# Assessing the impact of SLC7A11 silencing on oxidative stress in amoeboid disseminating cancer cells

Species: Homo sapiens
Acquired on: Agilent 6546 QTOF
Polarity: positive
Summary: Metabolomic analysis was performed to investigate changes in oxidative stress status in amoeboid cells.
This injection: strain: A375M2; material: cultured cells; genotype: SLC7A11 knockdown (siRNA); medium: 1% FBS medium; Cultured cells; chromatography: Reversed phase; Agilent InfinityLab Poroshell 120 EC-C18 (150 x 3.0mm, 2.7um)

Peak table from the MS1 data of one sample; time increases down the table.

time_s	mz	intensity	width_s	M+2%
522	783.841	5.2e3	13	-
522	127.023	5.1e3	9	-
522	462.840	4.8e3	9	-
522	459.962	4.7e3	11	-
522	439.964	4.5e3	13	-
523	742.971	2.0e4	9	-
523	591.915	1.6e4	12	-
523	122.044	1.4e4	11	-
523	310.019	1.1e4	10	-
523	338.002	1.1e4	11	-
523	726.994	8.8e3	11	-
523	394.851	7.1e3	66	-
523	761.861	5.6e3	12	-
523	513.086	4.7e3	9	-
524	377.994	2.2e4	11	-
524	242.916	2.2e4	13	-
524	358.003	2.1e4	12	-
524	337.135	1.9e4	10	-
524	164.001	1.9e4	11	-
524	166.016	1.5e4	12	-
524	164.088	1.5e4	13	-
524	613.014	1.4e4	10	-
524	375.983	9.9e3	9	-
524	100.027	9.7e3	11	-
524	353.099	7.7e3	9	-
524	764.953	6.8e3	10	-
524	385.126	5.3e3	8	-
524	1013.124	4.9e3	9	-
525	196.036	2.4e4	10	18
525	152.055	2.2e4	11	15
525	249.059	1.9e4	9	-
525	383.128	1.7e4	11	-
525	152.037	1.3e4	10	-
525	120.011	1.2e4	11	-
525	515.074	1.1e4	9	-
525	127.065	1.1e4	13	-
525	571.911	9.7e3	11	-
525	384.136	9.7e3	9	-
525	246.025	9.5e3	11	-
525	200.020	8.3e3	8	-
525	844.765	7.6e3	4	-
525	390.963	6.8e3	10	-
525	541.210	6.7e3	7	-
525	374.910	6.7e3	4	-
525	114.033	6.3e3	12	-
525	562.090	6.3e3	6	-
525	111.010	5.5e3	11	-
525	755.120	4.8e3	6	-
525	385.137	4.6e3	9	-
526	140.070	2.3e4	11	-
526	569.932	2.2e4	11	8
526	547.952	2.2e4	11	-
526	418.877	1.5e4	12	-
526	551.044	1.4e4	10	-
526	169.065	1.3e4	9	-
526	198.060	1.2e4	10	-
526	212.076	1.1e4	10	-
526	124.998	1.1e4	11	-
526	276.521	7.2e3	11	-
526	136.006	6.3e3	9	-
526	387.962	6.1e3	11	-
526	154.070	5.9e3	10	-
526	557.189	5.6e3	5	-
526	110.014	5.2e3	12	-
526	158.088	5.1e3	8	-
526	767.872	4.9e3	12	-
526	284.889	4.7e3	11	-
527	585.899	1.5e4	12	-
527	396.895	1.5e4	14	-
527	394.974	1.1e4	12	-
527	613.897	9.3e3	12	-
527	844.597	8.1e3	11	-
527	138.022	7.4e3	12	-
527	598.056	6.8e3	8	-
527	614.019	6.1e3	9	-
527	771.096	6.0e3	7	-
527	1013.115	5.6e3	8	-
527	110.974	5.6e3	10	-
527	379.991	5.0e3	11	-
527	1013.720	4.8e3	9	-
528	576.078	8.5e3	8	-
528	614.028	7.5e3	7	-
528	1013.316	5.6e3	9	-
528	620.041	4.6e3	5	-
528	462.965	4.6e3	10	-
529	117.069	1.2e4	9	-
529	160.075	9.1e3	8	-
529	844.265	5.8e3	11	-
529	116.061	5.0e3	7	-
529	103.053	4.6e3	9	-
529	116.049	4.5e3	8	-
530	844.430	1.0e4	10	-
530	419.005	7.1e3	5	-
530	724.085	5.6e3	7	-
530	723.941	5.1e3	9	-
530	844.772	5.1e3	8	-
530	440.984	5.0e3	8	-
530	227.078	5.0e3	8	-
531	724.229	5.7e3	6	-
531	844.255	4.6e3	9	-
